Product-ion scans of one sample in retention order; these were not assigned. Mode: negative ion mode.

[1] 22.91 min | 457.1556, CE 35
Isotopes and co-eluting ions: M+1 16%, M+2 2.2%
196.128[5]  242.301[11]  289.051[29]  296.292[15]  306.206[33]  310.196[7]  327.031[29]  328.825[13]  332.903[13]  337.017[12]  339.314[14]  378.179[25]  412.139[41]  413.939[9]  420.112[76]  440.206[100]

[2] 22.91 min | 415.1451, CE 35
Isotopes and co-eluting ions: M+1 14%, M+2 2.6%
369.290[100]

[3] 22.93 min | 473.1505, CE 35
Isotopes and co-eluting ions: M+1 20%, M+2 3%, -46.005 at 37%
233.136[6]  239.191[5]  256.245[4]  268.951[10]  341.200[14]  342.125[8]  381.354[9]  383.243[49]  386.343[21]  387.099[4]  401.192[21]  427.185[63]  429.195[20]  437.078[4]  443.034[3]  453.309[100]  455.223[39]  456.014[15]

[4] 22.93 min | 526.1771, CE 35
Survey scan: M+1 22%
363.077[3]  391.899[5]  394.209[50]  432.345[3]  437.902[14]  480.425[15]  482.118[100]  482.933[5]  490.164[4]  508.235[4]

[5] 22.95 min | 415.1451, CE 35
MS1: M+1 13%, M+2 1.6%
369.261[100]

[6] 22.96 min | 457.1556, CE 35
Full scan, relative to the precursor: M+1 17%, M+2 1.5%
212.964[14]  306.054[56]  308.238[31]  317.205[19]  326.130[25]  326.989[48]  328.722[14]  333.212[81]  341.098[10]  352.150[19]  357.128[12]  362.089[33]  366.078[37]  368.221[56]  372.028[18]  377.257[16]  411.842[37]  413.245[20]  413.963[75]  422.177[24]  423.206[46]  440.453[100]

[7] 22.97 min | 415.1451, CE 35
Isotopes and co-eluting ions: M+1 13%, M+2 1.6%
369.129[5]  370.237[100]  371.977[5]  398.115[4]

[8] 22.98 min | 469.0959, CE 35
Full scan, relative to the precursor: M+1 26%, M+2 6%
261.753[3]  288.823[4]  292.956[3]  339.307[34]  382.075[5]  383.199[7]  385.108[75]  423.036[100]  424.435[5]  425.284[10]  451.478[6]

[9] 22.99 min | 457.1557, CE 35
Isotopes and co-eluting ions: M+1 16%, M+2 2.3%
204.076[8]  233.730[11]  241.050[21]  258.236[29]  314.268[8]  325.916[14]  327.011[10]  339.205[9]  340.266[11]  341.148[11]  342.125[14]  365.751[8]  372.001[10]  399.721[15]  412.227[57]  413.509[25]  414.490[71]  420.255[22]  422.182[32]  423.398[30]  426.221[6]  440.161[100]

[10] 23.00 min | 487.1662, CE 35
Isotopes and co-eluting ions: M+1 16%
145.164[40]  258.193[5]  274.209[5]  275.104[10]  297.117[11]  307.031[8]  339.209[11]  341.151[50]  356.346[10]  371.220[4]  397.447[29]  407.240[5]  423.061[9]  424.074[12]  439.489[16]  441.097[4]  443.123[6]  451.164[10]  469.076[100]

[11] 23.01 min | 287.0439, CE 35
180.979[16]  241.005[100]

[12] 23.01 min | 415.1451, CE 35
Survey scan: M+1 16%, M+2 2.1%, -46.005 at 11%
370.176[100]

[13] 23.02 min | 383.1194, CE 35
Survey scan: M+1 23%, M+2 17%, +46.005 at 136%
113.015[14]  133.835[47]  157.156[8]  161.108[15]  174.998[43]  176.151[9]  207.138[74]  220.830[9]  248.099[10]  251.145[16]  264.928[37]  275.081[7]  305.163[13]  306.860[6]  321.143[33]  323.081[44]  337.141[8]  339.091[11]  341.306[15]  345.076[7]  365.264[100]  368.414[6]

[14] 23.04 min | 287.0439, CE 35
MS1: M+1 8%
96.940[62]  181.002[16]  241.021[100]

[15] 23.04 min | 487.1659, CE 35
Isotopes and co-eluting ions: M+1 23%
144.976[71]  297.030[14]  328.849[8]  339.102[15]  341.285[61]  342.720[11]  359.133[9]  383.266[14]  397.374[17]  441.072[6]  441.878[36]  443.049[8]  452.035[6]  467.178[8]  469.091[100]

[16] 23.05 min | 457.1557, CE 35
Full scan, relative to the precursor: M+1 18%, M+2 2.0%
190.922[7]  198.898[9]  220.958[4]  224.949[6]  237.034[17]  272.049[4]  296.016[20]  296.824[5]  306.128[23]  307.967[7]  363.660[5]  364.385[9]  370.934[10]  413.099[100]  413.712[6]  414.379[7]  416.157[5]  423.258[12]  434.900[6]  440.689[34]  441.332[39]  445.371[5]

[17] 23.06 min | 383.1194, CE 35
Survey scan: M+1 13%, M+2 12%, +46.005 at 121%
112.964[27]  115.055[8]  157.018[9]  174.812[14]  201.211[11]  207.137[86]  247.007[7]  248.136[11]  251.096[26]  252.084[22]  264.835[8]  277.192[7]  308.989[15]  321.132[10]  323.200[76]  337.156[31]  338.951[8]  340.144[6]  341.330[33]  347.417[10]  363.284[7]  365.168[100]

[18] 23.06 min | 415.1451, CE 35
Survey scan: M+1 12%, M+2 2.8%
369.329[17]  370.206[100]

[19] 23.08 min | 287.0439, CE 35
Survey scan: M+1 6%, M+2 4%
96.919[64]  180.990[15]  241.075[100]

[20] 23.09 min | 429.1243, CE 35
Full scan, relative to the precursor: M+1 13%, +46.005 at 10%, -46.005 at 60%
297.283[4]  339.191[9]  383.166[100]  411.112[4]

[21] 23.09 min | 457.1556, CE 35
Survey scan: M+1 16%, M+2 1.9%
192.940[14]  231.230[33]  281.033[20]  287.118[8]  290.058[55]  296.965[14]  306.194[96]  326.024[20]  363.022[34]  375.189[100]  379.265[56]  397.195[19]  413.258[55]  415.382[23]  422.851[10]  424.972[37]  441.265[56]

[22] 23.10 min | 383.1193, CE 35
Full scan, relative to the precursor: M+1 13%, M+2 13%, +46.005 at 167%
134.042[8]  160.943[33]  175.052[21]  192.789[9]  207.206[74]  247.128[11]  249.075[7]  253.894[5]  285.201[12]  291.125[7]  296.111[8]  299.123[14]  305.104[34]  312.953[10]  321.146[23]  323.119[42]  337.012[19]  338.995[32]  341.102[47]  363.255[9]  365.200[100]  365.963[4]

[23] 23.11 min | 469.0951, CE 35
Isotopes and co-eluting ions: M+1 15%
136.818[3]  223.142[10]  224.007[6]  225.102[8]  242.171[5]  337.149[7]  339.214[68]  340.221[9]  381.243[3]  383.250[6]  385.116[90]  409.116[12]  422.461[20]  423.077[100]  424.180[3]  425.359[21]  435.407[6]

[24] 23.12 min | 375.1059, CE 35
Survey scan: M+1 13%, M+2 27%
199.976[4]  286.896[3]  331.154[5]  339.143[100]

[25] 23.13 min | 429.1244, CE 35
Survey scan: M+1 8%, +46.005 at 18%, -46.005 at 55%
339.200[12]  341.108[4]  383.016[100]  385.110[7]

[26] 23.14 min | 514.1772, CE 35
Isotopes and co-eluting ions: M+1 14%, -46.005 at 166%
170.087[24]  334.076[27]  338.923[14]  351.001[10]  368.102[21]  399.364[25]  459.365[22]  468.317[17]  494.183[8]  496.447[100]

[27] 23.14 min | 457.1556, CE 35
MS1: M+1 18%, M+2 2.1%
216.055[20]  243.295[10]  275.977[5]  287.051[12]  289.965[12]  306.188[15]  307.099[40]  319.381[8]  330.229[7]  341.348[5]  359.911[5]  363.012[6]  365.123[5]  378.959[6]  385.659[8]  413.189[39]  414.404[31]  416.222[9]  423.174[6]  440.335[5]  441.222[100]  442.222[14]

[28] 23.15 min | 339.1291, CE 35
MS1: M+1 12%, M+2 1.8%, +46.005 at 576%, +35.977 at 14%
100.939[3]  113.013[15]  119.022[13]  124.981[7]  126.987[4]  131.048[4]  133.019[5]  142.954[21]  148.964[6]  161.068[31]  162.127[5]  163.004[4]  178.966[83]  192.987[5]  207.014[87]  208.064[100]  209.118[68]  235.038[5]  240.977[4]  280.828[4]  297.050[22]  323.263[9]

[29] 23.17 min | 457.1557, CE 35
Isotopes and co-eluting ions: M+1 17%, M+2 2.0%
179.146[25]  200.884[37]  288.120[100]  289.343[17]  293.156[30]  296.290[14]  304.139[17]  317.220[46]  339.401[32]  342.422[78]  362.318[27]  363.115[62]  365.341[45]  365.957[66]  369.406[40]  378.142[63]  389.421[40]  410.366[24]  411.453[31]  413.225[26]  425.240[57]  439.053[41]

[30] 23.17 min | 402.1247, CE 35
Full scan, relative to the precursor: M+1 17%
266.031[20]  285.272[13]  305.305[14]  315.286[10]  318.024[11]  330.936[4]  339.421[11]  355.935[71]  357.122[14]  358.182[53]  367.331[4]  383.266[99]  384.095[100]

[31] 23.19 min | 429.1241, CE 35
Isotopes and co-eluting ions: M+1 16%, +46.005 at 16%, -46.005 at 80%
297.191[3]  339.231[12]  341.081[4]  383.049[100]  411.246[4]

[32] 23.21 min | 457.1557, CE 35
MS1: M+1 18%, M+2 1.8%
133.059[7]  195.235[7]  245.251[12]  268.139[44]  274.891[21]  288.071[100]  295.121[21]  309.243[19]  312.917[75]  324.251[34]  329.943[16]  333.391[36]  341.192[33]  356.388[15]  361.191[21]  381.264[26]  383.468[12]  389.272[43]  411.185[79]  412.449[60]  421.131[22]  439.219[10]

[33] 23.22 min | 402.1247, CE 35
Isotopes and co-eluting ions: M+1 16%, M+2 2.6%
137.054[12]  237.006[5]  272.178[8]  284.058[33]  314.072[8]  317.737[56]  330.205[11]  356.153[53]  358.185[14]  373.394[8]  383.862[100]

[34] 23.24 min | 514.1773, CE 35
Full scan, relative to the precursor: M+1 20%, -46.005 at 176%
170.959[5]  173.175[5]  233.103[13]  282.293[6]  338.836[21]  349.886[45]  358.342[33]  359.059[24]  383.029[100]  417.949[13]  467.767[17]  468.548[9]  470.198[43]  496.548[39]

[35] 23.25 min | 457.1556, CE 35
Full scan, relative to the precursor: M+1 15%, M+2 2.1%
249.127[12]  256.841[5]  279.101[5]  287.002[5]  288.238[13]  294.967[26]  309.098[17]  310.208[11]  316.101[11]  339.067[18]  341.086[12]  383.188[13]  384.285[7]  395.093[17]  397.163[15]  403.395[13]  411.261[100]

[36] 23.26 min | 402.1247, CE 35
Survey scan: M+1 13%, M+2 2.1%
159.038[24]  174.202[8]  238.881[20]  258.106[24]  270.274[44]  273.075[10]  283.947[33]  287.322[10]  308.095[19]  310.270[21]  314.099[9]  314.957[22]  318.315[62]  324.164[13]  329.765[40]  342.390[8]  356.115[35]  357.435[12]  358.292[100]  366.937[23]  373.982[15]  383.195[60]

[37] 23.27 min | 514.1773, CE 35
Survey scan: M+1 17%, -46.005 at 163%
174.223[10]  314.230[26]  327.007[6]  334.318[8]  383.177[100]  384.075[10]  399.403[32]  401.164[5]  412.359[9]  467.997[32]  495.957[5]  497.239[16]

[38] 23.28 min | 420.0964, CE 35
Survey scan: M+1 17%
258.090[7]  333.145[100]

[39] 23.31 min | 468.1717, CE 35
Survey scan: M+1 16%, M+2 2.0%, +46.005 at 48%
171.854[6]  195.076[3]  211.056[4]  223.171[10]  240.185[16]  286.952[6]  300.030[24]  322.167[8]  332.140[13]  337.098[5]  339.202[100]  359.103[5]  378.341[7]  383.424[36]  422.033[18]  423.747[11]  429.478[5]  450.022[22]

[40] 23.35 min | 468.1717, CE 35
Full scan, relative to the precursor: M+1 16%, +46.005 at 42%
223.135[4]  261.052[4]  290.359[6]  322.350[4]  339.243[100]  358.171[5]  364.114[14]  377.917[3]  406.285[9]  422.070[17]  424.415[6]  450.474[24]

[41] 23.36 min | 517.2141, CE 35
237.112[25]  271.227[5]  352.799[49]  368.148[10]  384.721[9]  386.326[5]  413.017[6]  425.221[6]  427.007[7]  471.183[19]  473.373[33]  481.338[34]  499.379[100]

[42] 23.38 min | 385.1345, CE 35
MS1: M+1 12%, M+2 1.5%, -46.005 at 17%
339.141[100]

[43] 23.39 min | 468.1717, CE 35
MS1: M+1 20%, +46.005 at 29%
225.107[3]  249.967[7]  257.248[5]  261.253[8]  286.016[11]  298.979[6]  321.053[5]  333.940[8]  337.022[7]  339.190[100]  360.296[6]  381.110[3]  383.203[17]  384.260[3]  394.151[5]  420.813[5]  422.058[4]  424.203[10]

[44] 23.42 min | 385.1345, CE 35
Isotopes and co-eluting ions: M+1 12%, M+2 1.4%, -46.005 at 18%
339.166[100]

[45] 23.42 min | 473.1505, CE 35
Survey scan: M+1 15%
133.022[3]  254.075[13]  269.188[18]  281.158[11]  304.233[12]  339.234[10]  340.153[6]  340.891[62]  341.929[43]  383.277[87]  386.796[5]  405.334[24]  411.212[4]  413.214[5]  427.079[100]  427.692[11]  429.014[9]  443.371[5]  453.376[34]  454.298[15]  455.356[71]

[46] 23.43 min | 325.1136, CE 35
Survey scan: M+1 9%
98.996[3]  123.929[3]  160.990[6]  163.052[14]  181.005[100]  223.133[29]  233.051[9]  280.935[4]

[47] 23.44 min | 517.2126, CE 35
288.881[7]  341.124[62]  345.410[8]  348.091[8]  397.079[11]  400.986[14]  452.901[26]  471.101[100]  473.050[12]  497.210[17]  499.315[78]  508.236[40]

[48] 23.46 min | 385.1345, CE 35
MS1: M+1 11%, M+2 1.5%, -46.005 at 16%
339.152[100]

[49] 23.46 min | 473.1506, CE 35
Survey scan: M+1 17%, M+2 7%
249.903[7]  269.254[7]  273.129[9]  306.134[9]  327.243[11]  339.275[17]  340.128[18]  341.220[70]  342.102[24]  355.095[19]  358.819[10]  381.201[15]  383.292[28]  384.205[12]  384.954[6]  389.293[12]  413.212[28]  425.796[7]  427.283[78]  429.957[13]  453.187[66]  455.184[100]

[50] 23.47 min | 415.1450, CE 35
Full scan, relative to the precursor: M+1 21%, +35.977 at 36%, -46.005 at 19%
339.153[7]  369.200[100]

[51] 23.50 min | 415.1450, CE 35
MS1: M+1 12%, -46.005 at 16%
369.245[100]

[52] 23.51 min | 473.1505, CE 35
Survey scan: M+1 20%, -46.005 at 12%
172.202[5]  208.132[17]  243.037[6]  298.350[7]  339.303[33]  340.020[9]  341.242[21]  342.284[15]  350.190[25]  367.074[6]  369.017[18]  383.095[49]  387.359[19]  388.116[4]  389.343[14]  401.213[13]  427.118[86]  429.255[8]  437.002[20]  453.296[85]  454.321[27]  455.169[100]

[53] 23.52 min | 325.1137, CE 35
124.931[5]  142.850[5]  160.986[3]  163.003[12]  181.042[100]  194.966[4]  223.027[28]  233.099[15]  280.940[3]  307.323[4]

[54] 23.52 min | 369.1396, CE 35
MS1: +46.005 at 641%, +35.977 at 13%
112.966[8]  143.015[4]  158.994[5]  160.980[28]  207.112[100]

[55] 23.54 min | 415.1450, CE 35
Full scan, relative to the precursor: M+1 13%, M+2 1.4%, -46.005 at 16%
369.214[100]

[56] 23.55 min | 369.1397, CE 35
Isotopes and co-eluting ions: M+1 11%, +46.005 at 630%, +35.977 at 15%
112.974[6]  159.009[4]  161.046[33]  207.047[100]

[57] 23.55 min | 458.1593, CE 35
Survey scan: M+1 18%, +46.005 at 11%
238.115[17]  243.163[8]  251.262[8]  258.182[6]  261.941[6]  303.992[9]  310.320[11]  326.904[6]  339.327[30]  354.308[14]  370.259[40]  390.250[6]  398.122[13]  406.157[8]  412.168[44]  413.265[100]  414.107[26]  415.214[19]  430.734[16]  439.228[19]  439.937[23]  441.287[10]

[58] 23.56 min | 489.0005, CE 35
409.071[100]

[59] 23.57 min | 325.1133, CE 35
99.023[3]  123.962[4]  125.051[4]  142.972[4]  161.055[5]  163.045[13]  181.071[100]  195.020[4]  223.088[34]  232.974[22]  281.049[5]

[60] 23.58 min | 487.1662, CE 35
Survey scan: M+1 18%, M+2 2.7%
147.032[59]  242.236[15]  250.007[14]  319.235[16]  328.061[14]  329.243[11]  334.956[18]  342.226[37]  349.045[13]  356.008[24]  364.289[53]  369.192[19]  397.996[11]  407.313[10]  424.411[12]  425.653[19]  428.961[55]  440.171[59]  441.254[77]  443.127[33]  452.367[17]  469.188[100]

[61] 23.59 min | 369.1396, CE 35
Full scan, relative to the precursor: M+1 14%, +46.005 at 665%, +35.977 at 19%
112.996[8]  158.893[5]  160.998[33]  207.120[100]

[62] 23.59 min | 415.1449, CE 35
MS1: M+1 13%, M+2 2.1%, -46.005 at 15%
369.025[8]  370.225[100]

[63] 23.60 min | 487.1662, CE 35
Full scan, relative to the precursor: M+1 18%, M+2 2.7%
145.169[8]  148.078[13]  172.030[21]  211.205[33]  296.350[48]  340.044[20]  346.361[7]  369.148[100]  373.158[13]  392.201[53]  393.296[22]  404.058[14]  442.395[90]  443.460[21]  447.331[16]  470.437[20]  471.137[77]

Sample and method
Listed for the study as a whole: Petroselinum crispum, blank sample
Mass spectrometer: LTQ-FT (Thermo Fisher Scientific)
Run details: treatment: cultivation shelf grown; tissue: root; cultivar: Paramount
Data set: LC-MS analysis of parsley
